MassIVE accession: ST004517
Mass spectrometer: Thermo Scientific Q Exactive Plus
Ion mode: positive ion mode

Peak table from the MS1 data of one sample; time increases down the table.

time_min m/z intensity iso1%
0.84 305.1338 1.7e6 -
0.84 294.1178 1.7e6 -
0.84 307.1494 1.6e6 -
0.84 170.0810 1.5e6 -
0.84 174.1123 1.4e6 -
0.84 246.1334 1.4e6 -
0.84 318.1293 1.3e6 -
0.84 277.1389 1.3e6 -
0.84 286.1392 1.3e6 -
0.84 224.1279 1.3e6 -
0.84 365.1910 1.3e6 -
0.84 206.0657 1.3e6 -
0.84 289.0915 1.2e6 -
0.84 236.1126 1.2e6 -
0.84 218.1133 1.2e6 -
0.84 112.0755 1.1e6 -
0.84 228.0977 1.1e6 -
0.84 277.1024 1.1e6 -
0.84 146.1298 1.1e6 -
0.84 163.0599 1.0e6 -
0.84 121.0619 9.8e5 -
0.84 201.1230 9.5e5 -
0.84 273.1441 9.4e5 -
0.84 303.1182 9.3e5 -
0.84 292.1386 8.4e5 -
0.84 243.0972 8.3e5 -
0.84 458.1496 8.2e5 -
0.84 234.1334 7.9e5 -
0.84 202.1070 7.5e5 -
0.84 117.0544 7.4e5 -
0.84 323.1445 7.3e5 -
0.84 242.1131 7.3e5 -
0.84 504.1916 6.8e5 -
0.84 96.0442 6.7e5 -
0.84 444.1705 6.5e5 -
0.84 269.1491 5.9e5 -
0.85 245.1493 3.3e6 -
0.85 190.0707 2.8e6 -
0.85 212.1027 2.8e6 -
0.85 229.1182 2.8e6 -
0.85 289.1389 2.7e6 -
0.85 327.1280 2.5e6 -
0.85 172.0966 2.0e6 -
0.85 264.1440 1.9e6 -
0.85 261.1442 1.8e6 -
0.85 649.2174 1.7e6 -
0.85 811.2693 1.6e6 -
0.85 233.1493 1.6e6 -
0.85 131.0336 1.3e6 -
0.85 290.1342 1.3e6 -
0.85 129.0543 1.3e6 -
0.85 259.1286 1.2e6 -
0.85 241.1543 1.1e6 -
0.85 189.0868 1.1e6 -
0.85 359.1808 9.8e5 -
0.85 111.0439 9.8e5 -
0.85 294.1544 8.8e5 -
0.85 109.0283 6.7e5 -
0.85 99.0439 6.4e5 -
0.85 147.0651 6.3e5 -
0.85 307.1019 4.9e5 -
0.89 132.0961 2.9e6 -
0.89 132.0941 7.0e5 -
0.89 128.0189 6.2e5 -
0.90 386.2014 2.4e6 16
0.90 255.1448 2.1e6 -
0.90 363.0681 2.0e6 -
0.90 365.0839 1.5e6 -
0.90 173.1646 9.0e5 -
0.90 353.1913 8.0e5 -
0.90 175.0015 7.0e5 -
0.90 107.0395 5.9e5 -
0.90 268.1538 5.8e5 -
0.90 173.0781 5.8e5 -
0.90 372.2233 5.3e5 -
0.90 196.1540 5.2e5 -
0.90 91.5423 5.0e5 -
0.92 151.0963 3.1e6 -
0.92 247.1109 1.7e6 -
0.92 456.2067 1.7e6 19
0.92 282.1907 1.5e6 -
0.92 189.0521 1.4e6 -
0.92 238.1183 1.2e6 -
0.92 168.1229 1.0e6 -
0.92 296.1699 8.4e5 -
0.92 81.5207 6.5e5 -
0.92 83.5359 5.5e5 -
0.92 268.1401 5.3e5 -
0.92 87.0934 5.0e5 -
0.92 330.1654 4.9e5 -
0.93 127.0500 3.0e6 -
0.93 203.0313 1.7e6 -
0.93 94.0449 1.2e6 -
0.93 182.1020 6.7e5 -
0.93 187.0574 5.2e5 -
0.93 102.0337 4.4e5 -
0.94 86.0601 1.8e6 -
0.94 173.1284 9.4e5 -
0.95 247.0576 5.0e5 -
0.95 167.0563 4.6e5 -
0.99 191.0911 6.3e5 -
1.01 195.1225 1.8e6 9
1.01 182.0290 1.5e6 5
1.01 110.0199 5.3e5 -
1.02 254.1596 6.2e5 -
1.02 240.1803 6.2e5 -
1.03 98.5119 2.8e6 -
1.05 113.9636 1.6e6 -
1.05 168.0134 4.6e5 -
1.13 172.9769 8.5e5 4
1.20 128.9506 4.8e5 -
1.20 109.1012 4.6e5 9
1.25 141.9585 8.4e5 -
1.25 182.9850 5.2e5 -
1.26 287.2439 7.1e5 -
1.26 121.0316 6.9e5 -
1.27 342.1391 4.2e6 12
1.27 190.1072 3.9e6 -
1.27 174.0760 3.1e6 -
1.27 128.1068 2.9e6 -
1.27 351.1757 2.5e6 -
1.27 204.0865 2.5e6 -
1.27 247.1287 2.4e6 -
1.27 112.0504 2.2e6 -
1.27 290.1231 2.2e6 16
1.27 128.0704 2.1e6 -
1.27 417.1596 2.0e6 -
1.27 255.1071 1.9e6 -
1.27 442.1910 1.6e6 -
1.27 206.1022 1.6e6 -
1.27 266.1236 1.5e6 -
1.27 248.1127 1.5e6 -
1.27 172.0967 1.5e6 -
1.27 155.0813 1.5e6 -
1.27 256.0813 1.4e6 -
1.27 669.2437 1.3e6 -
1.27 188.0915 1.3e6 -
1.27 95.0602 1.2e6 -
1.27 371.1007 1.1e6 26
1.27 272.1715 9.8e5 -
1.27 219.1337 9.7e5 -
1.27 119.0833 9.5e5 -
1.27 218.1022 9.0e5 -
1.27 103.0388 8.9e5 -
1.27 507.1911 8.7e5 -
1.27 106.0485 8.3e5 -
1.27 192.0323 8.2e5 -
1.27 219.0974 7.8e5 -
1.27 165.0756 7.5e5 -
1.27 147.0650 7.5e5 -
1.27 99.0804 7.5e5 -
1.27 216.0977 7.2e5 -
1.27 148.0966 7.0e5 -
1.27 222.1121 6.8e5 -
1.27 170.0810 6.3e5 -
1.27 294.1180 6.1e5 -
1.27 81.0449 5.7e5 -
1.27 271.0808 5.6e5 -
1.27 171.0762 5.4e5 -
1.27 246.1084 5.2e5 -
1.27 277.1030 5.2e5 -
1.27 83.0493 5.2e5 -
1.27 144.1017 5.1e5 -
1.27 684.2547 5.1e5 -
1.27 276.1188 4.9e5 -
1.27 218.1138 4.7e5 -
1.27 158.1172 4.6e5 -
1.27 334.1602 4.6e5 -
1.27 239.1389 4.5e5 -
1.28 325.1125 4.1e6 -
1.28 102.0548 3.8e6 -
1.28 487.1648 2.1e6 -
1.28 114.0548 2.0e6 -
1.28 289.1389 1.9e6 -
1.28 97.0283 1.9e6 -
1.28 162.0759 1.9e6 -
1.28 129.0544 1.7e6 -
1.28 229.1546 1.3e6 -
1.28 157.0606 1.3e6 -
1.28 110.0599 1.2e6 -
1.28 89.0597 1.1e6 -
1.28 188.1279 9.9e5 -
1.28 344.1547 9.2e5 -
1.28 282.1195 8.7e5 -
1.28 236.1126 8.0e5 -
1.28 504.1913 7.2e5 -
1.28 107.0701 7.0e5 -
1.28 289.0915 6.8e5 -
1.28 186.0760 6.6e5 -
1.28 174.1123 6.2e5 -
1.28 99.0439 6.0e5 -
1.28 144.0654 5.7e5 -
1.28 117.0545 5.2e5 -
1.28 260.1241 5.1e5 -
1.28 112.0392 5.1e5 -
1.28 149.0445 4.8e5 -
1.28 156.0767 4.5e5 -
1.29 188.1154 9.5e5 -
1.31 121.0508 3.0e6 -
1.31 226.1073 6.3e5 -
1.32 256.1178 1.2e6 -
1.32 172.0603 7.0e5 -
1.33 371.1446 1.1e6 14
1.33 200.1027 4.6e5 -
1.33 289.1504 4.4e5 -
1.35 143.0702 4.0e6 6
1.35 161.0808 3.1e6 8
1.35 318.1195 1.4e6 16
1.35 125.0596 1.3e6 7
1.35 97.0647 8.8e5 -
1.36 119.0491 3.6e6 9
1.36 147.0440 3.3e6 11
1.36 95.0491 1.5e6 -
1.36 268.1039 9.1e5 -
1.36 107.0490 5.7e5 -
1.36 115.0501 5.2e5 -
1.37 195.1225 1.7e6 -
1.37 205.1183 9.8e5 -
1.37 363.1548 9.5e5 -
1.37 233.1495 5.9e5 -
1.38 240.1804 1.0e6 12
1.38 254.1596 6.2e5 -
1.38 244.2020 5.5e5 -
1.40 264.0899 2.4e6 11
1.40 176.0917 2.0e6 8
1.41 98.5119 2.1e6 -
1.41 313.1755 4.5e5 -
1.42 221.0918 1.0e6 12
1.44 103.0541 1.5e6 -
1.44 232.1290 6.3e5 -
1.45 255.0973 1.1e6 -
1.45 252.1089 6.3e5 -
1.45 246.1445 6.1e5 -
1.46 227.1388 1.0e6 -
1.46 226.1548 6.5e5 -
1.46 87.0934 5.5e5 -
1.47 101.0232 3.5e6 5
1.47 94.0650 7.8e5 -
1.47 294.1179 6.2e5 -
1.47 113.0597 6.1e5 -
1.47 431.2017 6.1e5 17
1.47 276.1074 4.6e5 -
1.47 213.9794 4.5e5 -
1.49 132.0963 3.6e6 -
1.49 103.0541 2.7e6 14
1.49 240.0864 1.2e6 14
1.49 132.0946 1.2e6 -
1.49 121.0598 6.8e5 -
1.49 132.0522 5.1e5 -
1.49 132.0905 4.9e5 -
1.49 99.5122 4.9e5 -
1.50 162.0549 1.3e6 11
1.50 224.0551 6.8e5 12
1.50 129.1020 5.7e5 -
1.50 355.1494 4.7e5 -
1.51 91.0541 2.4e6 7
1.51 219.1338 2.0e6 9
1.51 312.1914 7.0e5 -
1.51 346.1857 6.2e5 15
1.51 319.1134 5.6e5 -
1.51 361.1390 4.9e5 19
1.53 93.0698 1.8e6 8
1.54 288.1452 5.8e5 17
1.57 87.0998 3.9e6 -
1.57 151.0613 1.9e6 -
1.58 229.1181 1.8e6 12
1.59 212.1027 5.1e5 -
1.60 340.1962 4.5e5 -
1.62 217.1545 4.0e6 11
1.62 220.1178 1.7e6 10
1.62 230.1134 1.5e6 12
1.62 294.1543 6.8e5 17
1.62 264.1439 4.9e5 23
1.63 261.1443 6.3e5 -
1.63 121.0317 5.9e5 -
1.64 132.1106 7.7e5 -
1.65 152.0566 3.0e6 5
1.65 268.1037 1.4e6 11
1.68 237.0868 4.4e5 14
1.69 244.2018 1.9e6 12
1.72 146.0811 9.8e5 7
1.73 88.0757 3.8e6 -
1.73 182.0672 2.9e6 6
1.76 184.0604 1.7e6 8
1.77 254.1596 6.6e5 -
1.77 140.0342 5.8e5 -
1.82 186.0760 5.6e5 9
1.83 196.1542 3.8e6 8
1.83 168.1230 1.4e6 6
1.86 165.0757 4.6e5 7
1.86 182.1022 4.5e5 -
1.87 210.1335 8.3e5 8
1.91 434.1886 3.2e6 19
1.92 153.0407 8.8e5 5
1.95 161.0809 1.1e6 7
1.95 143.0703 8.3e5 7
1.95 161.0921 4.6e5 -
1.96 203.1390 5.1e5 10
1.99 213.0869 6.7e5 14
2.00 113.9636 1.3e6 -
2.03 217.1546 6.4e5 -
2.07 89.0790 3.1e6 2
2.08 204.0866 6.3e5 8
2.14 144.0477 1.5e6 -
2.24 190.1074 9.1e5 9
2.32 217.1547 8.0e5 10
2.32 100.0720 5.8e5 -
2.33 173.1285 1.7e6 8
2.41 187.1440 5.5e5 11
2.42 103.0541 1.2e6 -
2.43 167.0563 1.7e6 8
2.47 103.0541 2.1e6 -
2.48 113.9636 1.6e6 -
2.48 264.1440 8.8e5 14
2.49 166.0785 4.7e5 -
2.51 279.1007 5.2e5 -
2.52 173.1647 9.0e5 9
2.52 100.0694 5.9e5 -
2.53 216.1423 5.7e5 -
2.56 103.0541 3.1e6 -
2.57 145.1335 1.3e6 8
2.60 166.0788 7.0e5 -
2.60 82.0653 5.2e5 -
2.63 100.0791 2.9e6 -
2.63 100.0726 2.8e6 -
2.63 265.1544 9.7e5 17
2.63 100.0811 7.0e5 -
2.63 100.1080 6.3e5 -
2.64 127.0501 1.1e6 7
2.66 91.0541 7.7e5 12
2.66 120.0762 6.5e5 -
2.68 88.0757 2.8e6 -
2.68 98.5120 2.7e6 -
2.68 100.0798 1.4e6 -
2.68 158.9614 1.2e6 5
2.68 120.0758 5.1e5 -
2.69 162.9982 5.1e5 -
2.70 167.0835 7.3e5 -
2.71 131.0491 2.8e6 8
2.71 107.0491 1.6e6 8
2.71 91.0541 1.1e6 -
2.72 149.0597 1.6e6 -
2.72 314.1092 7.7e5 14
2.72 331.1649 6.7e5 21
2.76 98.5121 2.5e6 -
2.85 191.0913 8.4e5 9
2.86 254.1597 1.8e6 11
2.88 139.9821 5.8e5 -
2.90 255.1450 2.1e6 11
2.90 238.1186 1.5e6 12
2.91 300.2028 5.9e5 13
2.98 88.0758 2.3e6 -
3.02 203.1391 6.9e5 9
3.03 154.0499 5.2e5 8
3.07 160.0969 3.3e6 7
3.07 205.1547 6.7e5 11
3.10 88.0758 2.1e6 -
3.10 115.0390 4.9e5 -
3.24 88.0758 2.2e6 -
3.25 189.1233 2.9e6 8
3.30 188.0706 6.3e5 13
3.36 247.1288 2.4e6 10
3.36 205.0972 1.0e6 -
3.39 243.1340 4.6e5 11
3.40 261.1445 1.4e6 12
3.41 212.1492 9.4e5 8
3.45 158.1176 6.7e5 8
3.52 209.1020 2.0e6 8
3.65 203.1391 9.6e5 9
3.65 91.0390 6.4e5 -
3.69 88.0758 2.1e6 -
3.70 189.1233 2.3e6 8
3.72 233.1497 4.5e5 12
3.79 247.1113 1.3e6 11
3.84 247.1288 3.4e6 10
3.91 208.0605 5.3e5 10
3.92 88.0758 2.3e6 -
3.92 261.1446 9.9e5 10
3.93 105.0699 2.9e6 -
3.98 122.0964 2.4e6 8
3.98 244.1181 1.2e6 11
4.02 218.1025 6.0e5 9
4.07 231.1705 9.5e5 8
4.08 145.1336 9.1e5 7
4.08 86.0966 7.3e5 5
4.08 232.2021 6.7e5 15
4.08 128.1070 4.6e5 -
4.09 254.1500 3.2e6 11
4.09 299.2078 7.2e5 13
4.09 255.1340 5.9e5 12
4.09 224.1494 5.5e5 10
4.21 248.1143 7.0e5 12
4.23 238.1286 6.5e5 10
4.28 100.0757 4.1e6 -
4.28 88.0758 2.4e6 -
4.29 281.0993 5.2e5 -
4.33 235.1178 2.6e6 10
4.42 231.1704 2.2e6 10
4.46 345.1306 8.0e5 15
4.47 261.1310 8.6e5 10
